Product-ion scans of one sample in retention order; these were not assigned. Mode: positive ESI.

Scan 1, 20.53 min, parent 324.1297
mass/charge = 57.0707 59.9911 116.0534 172.1158 173.1180
I = 574 247 999 476 28

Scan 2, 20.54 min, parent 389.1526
mass/charge = 57.0707 118.0656 148.0759 151.0450 152.0527 162.0551 178.0862 180.0122 181.0195 192.1023 193.1093 196.0431 197.0461 208.0434 209.0509 210.0538 224.0744 306.1799
I = 133 162 63 43 51 53 45 86 723 91 43 999 51 90 851 37 911 71

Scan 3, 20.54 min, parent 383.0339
mass/charge = 155.0496 156.0572 168.0213 169.0248 170.0184 182.0370 183.0401 184.0339 185.9331 187.0399 259.0999 261.0967 287.0944 288.0983 289.0924 301.1097 302.1183 383.0348
I = 51 29 709 65 227 866 88 269 24 74 61 27 138 29 41 46 74 999

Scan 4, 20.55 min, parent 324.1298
mass/charge = 57.0707 59.9911 116.0533 117.0563 172.1157 173.1187
I = 594 238 999 30 528 46

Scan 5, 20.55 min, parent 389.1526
mass/charge = 57.0707 118.0656 148.0757 151.0455 152.0531 162.0553 180.0118 181.0195 192.1021 193.1096 196.0430 197.0464 208.0432 209.0508 210.0545 224.0743 225.0777 306.1822
I = 173 176 62 63 57 46 77 688 77 57 999 52 87 818 53 959 57 95

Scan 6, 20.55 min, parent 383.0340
mass/charge = 148.0758 155.0497 156.0577 168.0213 169.0246 170.0182 182.0370 183.0404 184.0340 185.9341 187.0395 259.1000 287.0946 289.0919 301.1108 302.1180 304.1158 383.0347
I = 21 44 27 642 62 191 846 72 258 25 60 63 120 43 30 53 22 999

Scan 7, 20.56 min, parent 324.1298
mass/charge = 57.0707 59.9911 87.0448 116.0533 117.0565 172.1156 173.1188
I = 567 247 29 999 28 543 29

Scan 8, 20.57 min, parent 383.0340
mass/charge = 120.0809 155.0494 156.0571 168.0213 169.0249 170.0182 182.0370 183.0408 184.0340 185.9341 187.0400 259.1004 261.0974 287.0946 289.0919 301.1112 302.1182 383.0348
I = 23 48 25 655 50 185 810 69 228 30 75 72 24 117 40 22 74 999

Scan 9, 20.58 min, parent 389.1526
mass/charge = 57.0707 118.0656 148.0759 151.0456 152.0531 162.0553 180.0114 181.0194 192.1025 193.1103 196.0430 197.0468 208.0432 209.0508 224.0743 225.0778 306.1817 343.0757
I = 112 168 57 58 59 49 92 696 88 57 999 50 95 818 863 52 63 45

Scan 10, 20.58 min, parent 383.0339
mass/charge = 155.0500 157.0472 168.0213 169.0253 170.0183 182.0370 183.0406 184.0341 185.9339 187.0398 189.0363 259.1004 287.0947 288.0980 289.0913 301.1119 302.1178 383.0347
I = 47 22 640 48 195 839 75 240 31 60 25 59 137 22 27 35 60 999

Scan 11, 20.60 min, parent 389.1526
mass/charge = 57.0707 118.0655 148.0762 151.0452 152.0530 180.0115 181.0195 192.1023 193.1101 196.0430 197.0460 208.0428 209.0508 210.0538 224.0742 225.0772 306.1812 343.0740
I = 89 156 64 52 49 83 692 95 73 999 49 102 876 45 924 56 62 50

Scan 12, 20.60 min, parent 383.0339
mass/charge = 121.0890 155.0498 156.0573 168.0213 169.0250 170.0182 182.0370 183.0408 184.0340 185.9340 187.0401 259.0999 287.0946 289.0919 301.1108 302.1182 304.1149 383.0348
I = 20 56 21 600 61 187 852 82 272 23 58 66 113 31 31 65 26 999

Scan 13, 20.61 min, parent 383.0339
mass/charge = 88.0220 155.0498 156.0572 168.0213 169.0246 170.0182 182.0370 183.0405 184.0339 185.9340 187.0397 259.0993 287.0946 288.0969 289.0918 301.1111 302.1180 383.0347
I = 21 53 28 676 66 183 934 98 266 32 73 53 124 24 46 36 70 999

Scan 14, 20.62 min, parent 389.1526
mass/charge = 57.0708 118.0657 148.0766 151.0454 152.0529 180.0115 181.0195 192.1023 193.1094 196.0431 197.0454 208.0431 209.0508 210.0547 224.0743 225.0775 306.1830 343.0749
I = 84 159 60 69 56 89 727 78 52 999 53 98 799 47 931 58 60 45

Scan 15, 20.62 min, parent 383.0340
mass/charge = 88.0221 155.0501 156.0570 168.0213 169.0250 170.0182 182.0370 183.0406 184.0339 185.9337 187.0396 259.0999 261.0969 287.0945 289.0926 301.1111 302.1176 383.0348
I = 26 50 30 669 50 201 999 68 287 34 65 71 25 138 47 40 63 979

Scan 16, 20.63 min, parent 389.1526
mass/charge = 57.0707 118.0655 148.0760 151.0450 152.0531 178.0858 180.0113 181.0195 192.1021 193.1103 196.0431 197.0455 208.0428 209.0509 210.0540 224.0743 225.0768 306.1818
I = 111 146 47 67 59 38 107 683 87 72 999 52 107 787 44 888 49 60

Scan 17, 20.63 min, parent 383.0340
mass/charge = 155.0498 168.0213 169.0251 170.0183 182.0370 183.0403 184.0339 185.9337 187.0399 189.0370 259.0992 287.0944 288.0971 289.0927 301.1130 302.1179 304.1144 383.0348
I = 58 638 46 186 897 95 271 26 70 26 72 128 23 50 40 64 22 999

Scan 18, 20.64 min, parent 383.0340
mass/charge = 148.0757 155.0498 156.0576 168.0213 169.0248 170.0183 182.0370 183.0404 184.0340 185.9341 187.0402 189.0365 259.0999 287.0948 289.0934 301.1109 302.1182 383.0348
I = 23 51 39 662 57 179 928 84 261 34 68 32 58 139 37 26 68 999

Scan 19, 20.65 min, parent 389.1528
mass/charge = 57.0707 118.0655 148.0756 151.0452 152.0529 162.0552 180.0112 181.0195 192.1024 193.1100 196.0430 197.0464 208.0431 209.0508 224.0743 225.0773 306.1823 343.0742
I = 72 182 68 56 49 44 78 705 110 62 999 50 100 814 974 46 50 61

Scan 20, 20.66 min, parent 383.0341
mass/charge = 120.0810 155.0499 156.0572 168.0213 169.0248 170.0183 182.0370 183.0403 184.0338 185.9339 187.0395 259.0998 287.0952 289.0928 301.1110 302.1176 304.1166 383.0349
I = 20 63 25 670 49 171 905 81 277 35 66 54 126 37 44 89 23 999

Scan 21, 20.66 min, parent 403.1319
mass/charge = 148.0757 164.0709 165.0787 193.1101 357.0904 375.1014 376.1039 385.1219 403.1329
I = 69 22 58 54 165 999 87 114 924

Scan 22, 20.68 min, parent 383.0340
mass/charge = 148.0761 155.0499 168.0213 169.0250 170.0183 182.0370 183.0405 184.0340 185.9342 187.0397 259.0992 287.0949 289.0912 301.1103 302.1183 304.1139 383.0347
I = 21 48 625 54 186 908 69 261 37 57 38 122 53 32 71 19 999

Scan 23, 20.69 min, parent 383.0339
mass/charge = 120.0810 155.0496 156.0577 168.0214 169.0251 170.0183 182.0370 183.0405 184.0341 185.9339 187.0400 259.0995 287.0949 289.0927 301.1118 302.1183 304.1155 383.0348
I = 23 35 25 612 41 189 826 82 261 23 65 59 108 49 29 63 25 999

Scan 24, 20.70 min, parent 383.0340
mass/charge = 155.0498 168.0213 169.0252 170.0182 182.0370 183.0402 184.0341 185.9339 187.0395 189.0369 259.0997 287.0945 288.0982 289.0920 301.1113 302.1181 304.1148 383.0348
I = 46 603 58 203 879 80 255 29 71 25 63 134 23 44 35 67 21 999

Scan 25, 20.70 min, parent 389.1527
mass/charge = 57.0708 118.0656 148.0756 151.0452 152.0532 164.0711 180.0116 181.0195 192.1023 193.1105 196.0430 208.0430 209.0508 224.0743 225.0768 306.1809 343.0751 371.1058
I = 121 175 67 60 61 51 94 709 84 77 999 112 809 918 60 66 75 58

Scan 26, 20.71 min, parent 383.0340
mass/charge = 120.0811 148.0758 155.0497 168.0213 169.0249 170.0182 182.0370 183.0406 184.0340 185.9339 187.0402 259.0999 261.0979 287.0949 289.0911 301.1105 302.1178 383.0347
I = 22 21 48 659 55 215 939 84 285 24 69 57 20 139 37 40 56 999

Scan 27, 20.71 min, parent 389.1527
mass/charge = 57.0708 118.0655 148.0762 151.0449 152.0528 164.0704 180.0114 181.0196 192.1022 193.1099 196.0431 208.0433 209.0509 224.0744 225.0768 306.1819 343.0747 371.1046
I = 92 154 79 52 53 50 73 698 102 81 999 111 816 922 50 75 84 53

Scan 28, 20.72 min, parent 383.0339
mass/charge = 155.0501 156.0574 168.0213 169.0249 170.0182 182.0370 183.0401 184.0340 187.0398 189.0365 259.0995 287.0944 288.0979 289.0916 301.1108 302.1178 304.1155 383.0347
I = 45 31 656 53 192 822 82 265 67 24 49 114 29 40 40 73 27 999

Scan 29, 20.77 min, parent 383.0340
mass/charge = 155.0497 156.0573 168.0214 169.0249 170.0183 182.0370 183.0405 184.0340 185.9336 187.0401 259.0998 287.0948 288.0975 289.0926 301.1104 302.1183 304.1157 383.0349
I = 56 22 618 45 204 905 82 275 29 64 52 135 21 40 40 59 28 999

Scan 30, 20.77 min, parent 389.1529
mass/charge = 57.0707 118.0656 148.0761 151.0452 152.0532 162.0551 164.0707 180.0124 181.0195 192.1020 193.1103 196.0430 208.0434 209.0508 224.0743 306.1822 343.0746 371.1064
I = 192 147 100 60 69 49 56 75 707 113 81 999 106 721 912 89 152 135

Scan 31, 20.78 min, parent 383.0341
mass/charge = 120.0810 155.0498 156.0576 168.0213 169.0249 170.0182 182.0370 183.0405 184.0340 185.9340 187.0397 259.1003 287.0945 289.0926 301.1106 302.1178 304.1147 383.0349
I = 20 46 23 636 49 213 938 79 293 40 74 66 121 43 34 72 22 999

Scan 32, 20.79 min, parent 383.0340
mass/charge = 155.0501 156.0577 168.0214 169.0246 170.0182 182.0371 183.0402 184.0340 185.9335 187.0395 189.0369 259.0992 287.0946 289.0919 301.1104 302.1187 304.1152 383.0349
I = 48 22 624 63 188 860 84 255 25 62 20 62 114 45 40 62 25 999

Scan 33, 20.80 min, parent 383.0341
mass/charge = 155.0498 156.0571 168.0213 169.0248 170.0182 182.0370 183.0404 184.0340 185.9339 187.0395 259.1000 261.0966 287.0941 289.0924 301.1110 302.1177 383.0346
I = 54 23 664 61 202 860 74 273 28 67 68 25 119 36 33 76 999

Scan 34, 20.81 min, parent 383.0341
mass/charge = 155.0500 156.0578 168.0213 169.0245 170.0182 182.0370 183.0407 184.0339 185.9335 187.0399 189.0361 259.1002 261.0965 287.0950 289.0913 301.1098 302.1183 383.0346
I = 35 26 657 35 188 899 72 258 26 70 19 56 22 124 40 38 77 999

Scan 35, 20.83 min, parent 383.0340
mass/charge = 120.0812 148.0754 155.0498 156.0577 168.0212 169.0249 170.0183 182.0369 183.0405 184.0338 185.9340 187.0397 259.0993 287.0943 289.0911 301.1114 302.1177 383.0346
I = 34 27 40 26 624 40 197 942 117 288 28 62 49 140 44 36 59 999

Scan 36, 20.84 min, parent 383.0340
mass/charge = 148.0757 155.0497 156.0574 168.0213 169.0251 170.0182 182.0370 183.0403 184.0340 185.9339 187.0398 259.0996 287.0947 288.0987 289.0919 301.1108 302.1181 383.0348
I = 26 36 28 612 43 177 766 78 224 25 56 64 124 23 43 30 54 999

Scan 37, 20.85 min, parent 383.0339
mass/charge = 120.0811 155.0500 156.0573 168.0213 169.0251 170.0183 182.0369 183.0403 184.0339 185.9338 187.0396 259.1003 261.0971 287.0942 289.0921 301.1115 302.1183 383.0347
I = 30 46 28 621 54 188 924 73 270 34 66 58 29 123 36 36 64 999

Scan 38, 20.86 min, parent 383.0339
mass/charge = 120.0811 148.0760 155.0499 156.0574 168.0213 169.0245 170.0183 182.0370 183.0407 184.0339 187.0399 259.1002 287.0946 289.0918 301.1109 302.1183 304.1163 383.0348
I = 31 22 34 23 640 46 184 860 71 245 67 52 135 44 35 76 24 999

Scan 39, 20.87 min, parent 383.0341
mass/charge = 148.0758 155.0501 156.0572 168.0213 169.0248 170.0183 182.0370 183.0407 184.0339 185.9339 187.0398 259.1001 287.0945 288.0977 289.0916 301.1108 302.1180 383.0347
I = 24 44 21 623 57 197 941 76 291 24 65 62 143 22 50 35 74 999

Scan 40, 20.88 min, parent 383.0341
mass/charge = 148.0758 155.0496 156.0575 168.0213 169.0246 170.0182 182.0370 183.0405 184.0340 185.9339 187.0401 259.1012 287.0947 288.0976 289.0925 301.1107 302.1180 383.0348
I = 24 44 32 583 46 179 841 71 264 23 72 46 107 24 52 40 56 999

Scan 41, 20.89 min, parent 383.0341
mass/charge = 120.0810 155.0498 156.0575 168.0213 169.0248 170.0183 182.0370 183.0405 184.0339 187.0399 189.0369 259.0998 261.0972 287.0944 289.0923 301.1119 302.1184 383.0348
I = 21 28 28 639 51 201 978 87 278 68 24 47 21 123 35 33 63 999

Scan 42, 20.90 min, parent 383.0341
mass/charge = 120.0809 148.0757 155.0498 156.0571 168.0213 169.0250 170.0183 182.0370 183.0408 184.0339 185.9335 187.0398 259.1000 287.0944 289.0914 301.1100 302.1182 383.0347
I = 29 25 41 26 571 45 162 968 79 309 31 68 62 151 35 47 80 999

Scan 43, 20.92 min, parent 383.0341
mass/charge = 148.0751 155.0500 156.0574 168.0213 169.0249 170.0182 182.0370 183.0406 184.0339 187.0393 189.0369 259.0986 287.0947 289.0916 301.1103 302.1178 304.1148 383.0349
I = 23 41 26 642 50 198 803 76 247 55 24 53 151 34 33 72 23 999

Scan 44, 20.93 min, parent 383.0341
mass/charge = 120.0810 148.0756 155.0499 156.0572 168.0213 169.0248 170.0183 182.0370 183.0403 184.0339 187.0399 259.1010 287.0943 289.0925 301.1114 302.1180 304.1164 383.0348
I = 28 26 56 30 729 55 234 999 83 290 63 52 156 30 34 64 23 993

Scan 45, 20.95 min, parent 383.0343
mass/charge = 88.0221 155.0495 156.0572 168.0213 169.0251 170.0182 182.0370 183.0408 184.0340 185.9343 187.0397 259.0997 287.0946 288.0981 289.0922 301.1104 302.1180 383.0349
I = 24 34 26 597 45 188 875 84 296 26 70 63 112 25 37 31 71 999

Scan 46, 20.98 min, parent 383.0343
mass/charge = 120.0813 148.0761 155.0499 156.0573 168.0213 169.0251 170.0182 182.0370 183.0406 184.0339 185.9336 187.0397 259.0998 287.0948 289.0924 301.1112 302.1187 383.0348
I = 24 30 37 23 624 52 196 894 82 267 23 58 44 125 34 37 61 999

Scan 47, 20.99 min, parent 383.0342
mass/charge = 120.0812 148.0754 155.0497 156.0576 168.0213 169.0244 170.0184 182.0370 183.0406 184.0339 185.9338 187.0395 259.1009 287.0943 289.0925 301.1107 302.1183 383.0348
I = 31 26 48 28 657 52 170 925 92 310 34 57 54 142 49 41 68 999

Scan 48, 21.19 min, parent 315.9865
mass/charge = 109.1016 121.0890 134.0603 135.0636 148.0759 153.0788 166.0868 184.0527 185.0563 200.0300 215.1435 232.0016 253.1953 259.9968 271.2054 287.9918 288.9953 315.9868
I = 19 109 340 24 269 132 17 378 29 66 17 52 21 193 47 199 16 999

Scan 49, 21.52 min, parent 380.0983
mass/charge = 119.0863 148.0759 158.9934 164.0529 182.0375 188.9676 198.0409 216.9990 220.0972 230.9780 238.0900 250.0357 259.0096 292.0465 293.0505 306.0620 352.0668 380.0992
I = 35 228 27 33 31 75 56 136 46 42 481 61 190 999 93 55 33 337

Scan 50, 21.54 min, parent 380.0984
mass/charge = 119.0860 148.0759 158.9938 164.0531 188.9678 198.0410 216.9993 220.0973 230.9790 238.0899 239.0932 250.0362 259.0097 292.0465 293.0508 306.0628 352.0674 380.0992
I = 25 201 27 27 76 65 130 39 39 448 29 48 190 999 97 55 33 335

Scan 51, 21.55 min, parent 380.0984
mass/charge = 148.0760 158.9939 164.0531 188.9675 198.0413 216.9992 220.0970 230.9778 238.0899 239.0937 250.0356 259.0096 264.0514 292.0465 293.0502 306.0620 352.0682 380.0990
I = 213 29 30 72 50 117 41 46 461 31 55 196 27 999 74 54 38 370

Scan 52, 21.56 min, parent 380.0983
mass/charge = 148.0759 158.9937 164.0536 182.0373 188.9678 198.0406 216.9990 220.0975 230.9787 238.0899 239.0925 250.0357 259.0098 292.0464 293.0505 306.0621 352.0666 380.0989
I = 211 36 33 23 64 49 145 31 45 460 35 53 199 999 91 45 43 338

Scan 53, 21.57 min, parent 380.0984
mass/charge = 119.0860 148.0759 164.0527 188.9680 198.0410 216.9990 220.0975 230.9774 238.0900 239.0928 250.0363 259.0097 264.0516 292.0464 293.0504 306.0613 352.0673 380.0990
I = 30 241 39 75 55 117 39 35 432 24 50 182 25 999 88 58 31 329

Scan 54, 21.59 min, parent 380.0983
mass/charge = 119.0860 148.0759 164.0530 188.9682 198.0408 216.9987 220.0965 230.9781 238.0899 239.0933 250.0362 259.0097 264.0505 292.0465 293.0512 306.0622 352.0683 380.0992
I = 31 207 31 65 53 132 40 48 469 31 56 196 32 999 88 60 33 370

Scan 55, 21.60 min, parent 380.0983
mass/charge = 119.0861 148.0759 164.0533 188.9677 198.0409 216.9991 220.0965 230.9781 238.0898 239.0928 250.0356 259.0096 264.0519 292.0464 293.0500 306.0619 352.0668 380.0987
I = 22 243 31 79 44 116 50 41 473 36 59 181 24 999 88 67 33 354

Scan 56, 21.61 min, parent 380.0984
mass/charge = 119.0857 148.0759 149.0791 164.0532 188.9677 198.0409 216.9994 220.0972 230.9789 238.0899 250.0354 259.0096 264.0511 292.0465 293.0502 306.0623 352.0670 380.0990
I = 34 252 35 33 57 44 106 27 42 422 55 148 25 999 97 57 34 314

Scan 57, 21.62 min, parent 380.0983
mass/charge = 119.0864 148.0760 149.0798 172.1162 182.0368 188.9679 198.0413 216.9993 220.0973 230.9785 238.0900 250.0358 259.0096 292.0465 293.0504 306.0630 352.0686 380.0987
I = 31 256 38 37 29 53 56 110 29 33 443 63 165 999 96 50 32 303

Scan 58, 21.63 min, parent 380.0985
mass/charge = 119.0860 148.0760 149.0798 164.0531 188.9678 198.0412 216.9991 220.0975 230.9786 238.0899 239.0932 250.0361 259.0096 292.0466 293.0513 306.0617 352.0666 380.0989
I = 32 312 44 34 67 56 122 33 42 440 35 58 186 999 93 51 34 335

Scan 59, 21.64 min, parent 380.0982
mass/charge = 116.0537 119.0861 148.0760 149.0793 172.1158 188.9678 198.0404 216.9992 220.0970 230.9782 238.0899 250.0351 259.0099 264.0516 292.0465 293.0501 306.0626 380.0988
I = 31 36 377 72 35 58 56 102 41 27 419 48 172 26 999 92 65 328

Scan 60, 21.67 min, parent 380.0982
mass/charge = 116.0533 119.0859 148.0759 149.0795 172.1160 188.9679 198.0408 216.9990 220.0973 238.0900 239.0931 250.0364 259.0098 292.0466 292.0834 293.0502 306.0626 380.0992
I = 35 50 638 144 55 74 50 143 35 450 32 57 201 999 51 93 56 337

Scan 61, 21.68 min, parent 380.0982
mass/charge = 116.0530 119.0858 148.0759 149.0795 150.0823 172.1156 188.9682 198.0408 216.9993 230.9789 238.0899 250.0361 259.0096 292.0465 292.0829 293.0508 306.0616 380.0989
I = 47 47 670 179 38 58 64 47 117 39 454 46 178 999 47 93 56 330

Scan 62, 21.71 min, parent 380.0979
mass/charge = 116.0532 119.0859 148.0759 149.0793 150.0823 172.1155 188.9677 198.0405 216.9991 220.0972 238.0899 250.0352 259.0096 292.0465 292.0843 293.0506 306.0615 380.0988
I = 59 57 999 286 57 72 65 52 102 44 404 46 166 842 78 82 48 313

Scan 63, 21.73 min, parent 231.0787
mass/charge = 170.0182 187.0210 188.0238 202.0446 203.0480 215.0523 216.0558 231.0792
I = 23 162 20 999 202 380 82 432

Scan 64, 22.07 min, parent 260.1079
mass/charge = 134.0603 135.0640 148.0760 260.1084
I = 404 17 56 999

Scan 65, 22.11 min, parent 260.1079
mass/charge = 134.0603 135.0638 148.0758 260.1085
I = 442 19 62 999

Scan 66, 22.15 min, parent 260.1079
mass/charge = 134.0603 135.0638 148.0759 260.1085
I = 456 23 54 999

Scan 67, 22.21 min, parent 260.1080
mass/charge = 134.0603 135.0637 148.0760 260.1085
I = 431 22 69 999

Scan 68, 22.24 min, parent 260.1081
mass/charge = 134.0603 135.0639 148.0759 260.1084
I = 456 27 65 999

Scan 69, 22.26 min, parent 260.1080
mass/charge = 134.0603 135.0637 148.0759 260.1085
I = 466 23 52 999

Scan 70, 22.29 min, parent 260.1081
mass/charge = 134.0603 135.0640 148.0759 260.1085
I = 481 21 63 999

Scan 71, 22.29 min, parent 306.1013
mass/charge = 57.0706 59.9911 116.0533 172.1157 173.1192 204.0879 236.0599 237.0626 264.0514
I = 114 37 359 999 57 22 791 54 115

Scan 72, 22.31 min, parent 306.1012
mass/charge = 57.0706 59.9910 116.0533 172.1157 173.1193 236.0599 237.0626 264.0510
I = 85 35 344 999 60 778 54 124

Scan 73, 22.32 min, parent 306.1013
mass/charge = 57.0706 59.9910 116.0533 172.1157 173.1190 204.0877 236.0599 237.0620 264.0513
I = 96 51 340 999 56 21 790 57 109

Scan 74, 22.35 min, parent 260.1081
mass/charge = 134.0603 135.0640 148.0759 260.1085
I = 443 20 56 999

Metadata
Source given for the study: environmental samples
Study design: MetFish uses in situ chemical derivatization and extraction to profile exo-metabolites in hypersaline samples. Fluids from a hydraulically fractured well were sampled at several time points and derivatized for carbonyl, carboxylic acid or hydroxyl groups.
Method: hydroxyl derivatization
Data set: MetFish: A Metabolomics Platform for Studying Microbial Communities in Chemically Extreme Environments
